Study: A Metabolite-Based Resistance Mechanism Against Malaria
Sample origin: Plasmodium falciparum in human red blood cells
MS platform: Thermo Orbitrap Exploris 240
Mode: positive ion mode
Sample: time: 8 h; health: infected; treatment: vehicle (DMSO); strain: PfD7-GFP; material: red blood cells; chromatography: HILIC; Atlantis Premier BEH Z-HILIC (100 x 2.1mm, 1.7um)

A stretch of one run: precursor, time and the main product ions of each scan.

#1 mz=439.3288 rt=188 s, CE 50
strong (>30%): 135.267 228.421

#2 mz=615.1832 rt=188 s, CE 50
strong (>30%): 496.149 497.157 556.170 615.182
medium (5-30%): 346.412 481.124 482.134 495.144 498.152 557.168

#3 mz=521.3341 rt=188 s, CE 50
strong (>30%): 64.924 102.091 201.843 255.106 350.875 485.361

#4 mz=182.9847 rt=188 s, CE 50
strong (>30%): 80.378 80.648 107.384 124.177 141.796 160.954

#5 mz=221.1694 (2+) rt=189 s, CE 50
strong (>30%): 58.065 81.070 102.091 123.117 221.170 258.171
medium (5-30%): 62.060 84.080 140.144 302.196

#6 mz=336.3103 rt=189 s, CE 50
strong (>30%): 50.968 60.939 70.327 70.904 104.256 125.316 132.474 291.560

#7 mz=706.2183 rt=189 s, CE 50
strong (>30%): 94.375 105.036 117.720 127.738 150.744 317.756

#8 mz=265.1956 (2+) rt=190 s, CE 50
strong (>30%): 102.091 123.117 146.117
medium (5-30%): 62.060 81.070 84.081 106.086 265.197 302.197 346.224

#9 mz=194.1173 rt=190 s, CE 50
strong (>30%): 135.044 194.118
medium (5-30%): 58.065 158.944 174.188

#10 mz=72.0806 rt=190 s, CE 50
strong (>30%): 72.081
medium (5-30%): 51.219

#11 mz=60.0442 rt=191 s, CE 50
strong (>30%): 43.018 60.044
weak (<5%): 42.034

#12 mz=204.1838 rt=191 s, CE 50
strong (>30%): 62.060 102.092 103.095 130.065 132.044 204.185
medium (5-30%): 58.011 104.098 158.059 176.069

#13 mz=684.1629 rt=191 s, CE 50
strong (>30%): 87.994 99.122 171.785 179.002 498.153 521.140 594.163 656.174

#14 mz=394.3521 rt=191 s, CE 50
strong (>30%): 58.009 140.259 147.735 168.249 338.998

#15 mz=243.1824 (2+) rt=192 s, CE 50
strong (>30%): 102.091 123.117
medium (5-30%): 58.065 62.060 81.070 84.081 243.182 302.196
weak (<5%): 128.107 424.306

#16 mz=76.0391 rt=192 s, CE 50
strong (>30%): 70.007 76.039

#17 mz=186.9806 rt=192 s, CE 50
strong (>30%): 90.649 118.967 119.975 170.967

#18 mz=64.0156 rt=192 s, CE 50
strong (>30%): 41.074 41.526 42.424 47.249 49.767 50.278 50.398 56.209 57.813 61.458

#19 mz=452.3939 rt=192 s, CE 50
strong (>30%): 80.760 199.525 266.273

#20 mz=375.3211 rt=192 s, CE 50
strong (>30%): 58.782 93.631 261.937

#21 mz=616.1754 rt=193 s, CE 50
strong (>30%): 497.142 498.149 557.162 616.175
medium (5-30%): 482.118 483.126
weak (<5%): 467.094 468.102 481.111 496.133

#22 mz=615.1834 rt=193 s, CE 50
strong (>30%): 496.148 497.157 556.173 615.183
medium (5-30%): 398.678 482.130 498.151 557.163

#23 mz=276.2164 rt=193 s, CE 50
strong (>30%): 85.028 176.128 276.217
medium (5-30%): 73.912 235.223

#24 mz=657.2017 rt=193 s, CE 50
strong (>30%): 222.895 306.009 370.885 472.364

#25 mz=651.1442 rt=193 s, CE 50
strong (>30%): 482.121 483.125 497.142 498.150 541.135 542.140 557.165 615.168 651.150
medium (5-30%): 592.128

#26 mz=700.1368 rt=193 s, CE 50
strong (>30%): 191.059 214.019 496.377 565.533 632.241 656.137

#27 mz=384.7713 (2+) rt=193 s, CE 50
strong (>30%): 102.091
medium (5-30%): 103.908 160.384 304.492 670.972

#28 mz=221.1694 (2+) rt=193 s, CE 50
strong (>30%): 58.065 62.060 81.070 102.091 123.117 221.170 258.170
medium (5-30%): 84.081 197.649 302.193

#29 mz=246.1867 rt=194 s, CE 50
strong (>30%): 70.881 88.056 102.091 146.061 146.099 157.924 159.037 188.071 246.187

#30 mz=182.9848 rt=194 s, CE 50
strong (>30%): 45.451 62.250 90.647 91.696 94.947 113.964 133.270

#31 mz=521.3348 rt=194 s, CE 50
strong (>30%): 102.091 106.891 114.990 117.136 323.970 485.359

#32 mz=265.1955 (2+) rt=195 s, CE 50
strong (>30%): 81.070 102.091 123.117 146.117
medium (5-30%): 62.060 84.081 146.104 265.196 302.196 346.223

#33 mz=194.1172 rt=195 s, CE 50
strong (>30%): 135.044 194.118
medium (5-30%): 58.065 107.049

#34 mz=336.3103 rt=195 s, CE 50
strong (>30%): 59.758 75.159 94.650 115.378 228.429 244.014 256.863

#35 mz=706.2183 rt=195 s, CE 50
strong (>30%): 498.151 557.165 586.709 616.174 652.939

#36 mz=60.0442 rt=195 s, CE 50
strong (>30%): 43.018 60.044
weak (<5%): 42.034 44.049 45.057

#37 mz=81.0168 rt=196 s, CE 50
strong (>30%): 81.017
medium (5-30%): 54.034 65.983 65.994

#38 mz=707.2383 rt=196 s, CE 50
strong (>30%): 78.695 81.849 113.490 117.667 122.763 135.380 263.883 297.664 618.591

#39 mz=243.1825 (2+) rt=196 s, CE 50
strong (>30%): 102.091
medium (5-30%): 58.065 62.060 81.070 84.081 123.117 243.183 302.196
weak (<5%): 128.107 424.306

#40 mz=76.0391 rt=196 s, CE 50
strong (>30%): 49.174 49.779 50.607 57.383 67.041 76.039

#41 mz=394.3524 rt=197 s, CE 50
strong (>30%): 74.949 89.060 185.797 394.350

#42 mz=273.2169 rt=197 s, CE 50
strong (>30%): 50.088 50.177 58.610 64.172 79.240 118.574 167.073 180.081 186.503 207.439

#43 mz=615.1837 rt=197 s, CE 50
strong (>30%): 496.149 497.156 556.170 615.182
medium (5-30%): 252.850 481.132 495.145 498.152 505.979 557.159

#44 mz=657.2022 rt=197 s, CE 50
strong (>30%): 78.303 88.267 98.695 157.998 362.217

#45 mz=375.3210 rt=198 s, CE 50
strong (>30%): 51.897 94.769 164.897 366.141

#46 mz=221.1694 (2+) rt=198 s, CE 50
strong (>30%): 58.065 81.070 102.091 123.117 221.170 258.169
medium (5-30%): 62.060 84.081 302.195 380.281

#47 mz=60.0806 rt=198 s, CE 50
strong (>30%): 43.018 60.081
medium (5-30%): 44.049
weak (<5%): 42.034 45.057

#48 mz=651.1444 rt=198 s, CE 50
strong (>30%): 482.119 483.130 497.141 498.149 542.140 557.161 615.166
medium (5-30%): 541.129 616.177 651.141

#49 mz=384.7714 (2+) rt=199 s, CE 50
strong (>30%): 102.091
medium (5-30%): 83.427 151.692 175.435 209.857 228.434 318.088 322.560 396.581 409.074

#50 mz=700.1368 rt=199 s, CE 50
strong (>30%): 81.444 91.776 141.484 177.191 242.051 279.455 356.746

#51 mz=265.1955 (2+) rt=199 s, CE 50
strong (>30%): 102.091 123.116 146.117
medium (5-30%): 62.060 81.070 84.080 145.049 164.610 265.195 346.223

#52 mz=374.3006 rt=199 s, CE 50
strong (>30%): 75.522 80.861 84.769 266.374

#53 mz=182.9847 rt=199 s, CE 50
strong (>30%): 41.778 42.991 44.014 45.524 46.359 49.226 83.120 95.218 174.551

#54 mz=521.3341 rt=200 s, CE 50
strong (>30%): 61.902 61.928 102.091 190.185 273.331

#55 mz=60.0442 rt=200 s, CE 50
strong (>30%): 43.018 60.044
weak (<5%): 42.034 44.049 45.057

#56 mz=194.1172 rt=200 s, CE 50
strong (>30%): 58.065 107.049 135.044 194.119
medium (5-30%): 103.012

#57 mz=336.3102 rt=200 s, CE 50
strong (>30%): 74.299 89.953 168.712 230.518 331.178

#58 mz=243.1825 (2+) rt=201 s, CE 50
strong (>30%): 102.091
medium (5-30%): 58.065 62.060 81.070 84.081 123.117 243.183 302.196 424.306
weak (<5%): 128.107

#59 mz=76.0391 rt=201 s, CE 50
strong (>30%): 44.448 51.983 76.039

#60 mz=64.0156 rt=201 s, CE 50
strong (>30%): 60.617

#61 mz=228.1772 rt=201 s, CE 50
strong (>30%): 67.054 72.081 81.070 83.086 95.085

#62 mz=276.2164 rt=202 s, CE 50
strong (>30%): 50.014 136.098 176.129 276.217
medium (5-30%): 58.891 234.188

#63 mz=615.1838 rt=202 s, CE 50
strong (>30%): 496.150 497.156 556.172 615.183
medium (5-30%): 87.022 261.749 498.150 557.165

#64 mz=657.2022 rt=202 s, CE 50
strong (>30%): 93.451 143.831 290.315 337.444

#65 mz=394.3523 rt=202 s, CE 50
strong (>30%): 63.062 89.060 128.847 137.099 323.257

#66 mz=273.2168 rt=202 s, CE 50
strong (>30%): 91.961 116.071 128.107 167.074 170.050 180.081 273.216

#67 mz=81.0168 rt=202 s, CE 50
strong (>30%): 81.017
medium (5-30%): 42.388 43.868 43.994 48.826

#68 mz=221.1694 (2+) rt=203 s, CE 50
strong (>30%): 58.065 81.070 102.091 123.117 258.171
medium (5-30%): 62.060 84.081 221.170 302.197 380.281

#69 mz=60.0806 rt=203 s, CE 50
strong (>30%): 43.018 60.081
medium (5-30%): 44.049
weak (<5%): 42.034 45.057

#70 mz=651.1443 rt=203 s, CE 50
strong (>30%): 483.126 497.138 498.148 557.167 615.169
medium (5-30%): 481.111 482.120 541.134 542.142 651.146

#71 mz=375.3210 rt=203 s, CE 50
strong (>30%): 57.587 61.587 102.400

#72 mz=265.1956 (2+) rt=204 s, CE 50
strong (>30%): 102.091
medium (5-30%): 62.060 81.070 84.080 123.117 145.049 146.118 164.609 265.195 346.223

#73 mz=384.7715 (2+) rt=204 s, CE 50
strong (>30%): 102.091
medium (5-30%): 84.081 94.543 123.116 227.285 335.127 708.188

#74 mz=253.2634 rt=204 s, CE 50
strong (>30%): 253.262
medium (5-30%): 51.010 63.953 105.863 133.848

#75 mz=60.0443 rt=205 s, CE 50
strong (>30%): 43.018 60.044
weak (<5%): 42.034 44.049 45.057

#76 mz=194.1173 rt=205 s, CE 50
strong (>30%): 135.044 194.118
medium (5-30%): 45.436

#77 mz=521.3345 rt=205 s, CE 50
strong (>30%): 102.091 123.118 134.107 194.194 237.218 485.359

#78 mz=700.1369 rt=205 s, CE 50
strong (>30%): 99.000 362.744 476.396 512.696

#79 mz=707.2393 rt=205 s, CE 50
strong (>30%): 84.315 94.596 112.542 118.749 225.288 476.224 498.146

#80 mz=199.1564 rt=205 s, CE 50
strong (>30%): 58.065 74.096
medium (5-30%): 58.759 68.006 114.781 123.748 143.200

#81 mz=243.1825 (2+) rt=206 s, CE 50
strong (>30%): 102.091
medium (5-30%): 58.065 62.060 81.070 84.081 123.117 243.182 302.196 424.306
weak (<5%): 128.106

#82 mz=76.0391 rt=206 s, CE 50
strong (>30%): 40.752 44.675 76.039

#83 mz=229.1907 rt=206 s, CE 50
strong (>30%): 52.057 60.926 156.580

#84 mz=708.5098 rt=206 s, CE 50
strong (>30%): 327.078 383.140 439.203 495.267 551.333 607.391 653.035
medium (5-30%): 195.245 602.721

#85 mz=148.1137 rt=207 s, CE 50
strong (>30%): 60.081 148.114
medium (5-30%): 45.034 89.041
weak (<5%): 129.001

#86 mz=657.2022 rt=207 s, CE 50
strong (>30%): 71.891 233.791 274.073 573.218

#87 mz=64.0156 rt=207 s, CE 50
strong (>30%): 40.005 48.892

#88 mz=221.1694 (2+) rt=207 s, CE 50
strong (>30%): 58.065 81.070 102.091 123.117 258.170
medium (5-30%): 57.070 62.060 84.081 221.169 302.196

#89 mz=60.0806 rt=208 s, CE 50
strong (>30%): 43.018 60.081
weak (<5%): 42.034 44.049 45.057

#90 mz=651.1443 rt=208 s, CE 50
strong (>30%): 482.119 483.127 497.143 498.151 542.140 557.167 615.167 651.151
medium (5-30%): 481.115 541.133

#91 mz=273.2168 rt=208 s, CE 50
strong (>30%): 75.915 102.091 106.065 128.107 167.073 180.081 273.218

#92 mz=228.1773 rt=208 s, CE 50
strong (>30%): 57.070 67.054 72.081 81.070 102.091 175.147

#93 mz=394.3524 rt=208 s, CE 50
strong (>30%): 80.906 104.091 129.981 131.031 190.056 394.348

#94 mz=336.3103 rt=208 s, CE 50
strong (>30%): 51.722 52.357 78.075 130.158 132.336 196.328

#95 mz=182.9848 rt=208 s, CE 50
strong (>30%): 65.895 77.122 113.963 131.702 144.417 179.414

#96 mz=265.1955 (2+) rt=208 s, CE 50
strong (>30%): 102.091
medium (5-30%): 62.060 81.070 84.081 123.117 145.050 146.118 164.610 265.197 346.220

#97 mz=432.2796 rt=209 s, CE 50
strong (>30%): 64.026 78.008 121.055 398.735

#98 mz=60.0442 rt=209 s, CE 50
strong (>30%): 43.018 60.044
weak (<5%): 42.034 44.049

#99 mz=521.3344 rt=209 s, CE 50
strong (>30%): 102.091 485.358
medium (5-30%): 62.646 78.477 126.587 335.011

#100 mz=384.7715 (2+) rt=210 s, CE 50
strong (>30%): 102.091
medium (5-30%): 177.421 245.569 377.174

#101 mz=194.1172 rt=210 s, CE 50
strong (>30%): 135.044 194.117
medium (5-30%): 52.997 107.049 173.002

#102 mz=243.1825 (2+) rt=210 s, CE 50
strong (>30%): 102.091
medium (5-30%): 58.065 62.060 81.070 84.081 123.117 243.182 302.196 424.305
weak (<5%): 128.107

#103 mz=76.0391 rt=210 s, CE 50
strong (>30%): 40.210 63.423 67.196 70.588 74.067 76.039

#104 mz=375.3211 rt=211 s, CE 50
strong (>30%): 55.219 56.256 64.166 65.678 82.152 189.879 226.932 236.310 369.364

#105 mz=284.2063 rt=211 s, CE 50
strong (>30%): 78.463 166.317

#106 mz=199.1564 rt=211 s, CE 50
strong (>30%): 58.065 74.096
medium (5-30%): 57.969 81.070

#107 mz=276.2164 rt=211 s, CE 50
strong (>30%): 73.365 77.706 123.270 138.615 156.412 167.256 195.350 251.225

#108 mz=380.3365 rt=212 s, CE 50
strong (>30%): 54.029 58.065 127.944 315.324 330.002

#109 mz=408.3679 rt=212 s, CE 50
strong (>30%): 52.157 57.392 116.051 131.305 143.378

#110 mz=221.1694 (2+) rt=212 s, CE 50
strong (>30%): 58.065 81.070 102.091 123.117 221.170 258.170
medium (5-30%): 62.060 84.081 302.196 380.281

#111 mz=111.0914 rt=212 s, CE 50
strong (>30%): 111.092
medium (5-30%): 70.065

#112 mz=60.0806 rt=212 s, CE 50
strong (>30%): 43.018
medium (5-30%): 60.081
weak (<5%): 42.034

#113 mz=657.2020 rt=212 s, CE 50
strong (>30%): 136.113 260.108 278.809 404.955 428.455

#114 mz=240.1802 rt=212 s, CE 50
strong (>30%): 113.703 129.242 211.765 228.419

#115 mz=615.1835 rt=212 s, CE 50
strong (>30%): 496.150 497.158 556.175 615.185
medium (5-30%): 241.044 482.137 498.152 557.161

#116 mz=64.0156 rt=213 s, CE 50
strong (>30%): 41.962 44.330

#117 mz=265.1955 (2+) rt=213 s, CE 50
strong (>30%): 102.091
medium (5-30%): 62.060 81.070 84.081 123.117 145.050 164.610 246.134 265.196 346.222

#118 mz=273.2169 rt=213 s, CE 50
strong (>30%): 102.091 128.107 167.073 180.081 268.083
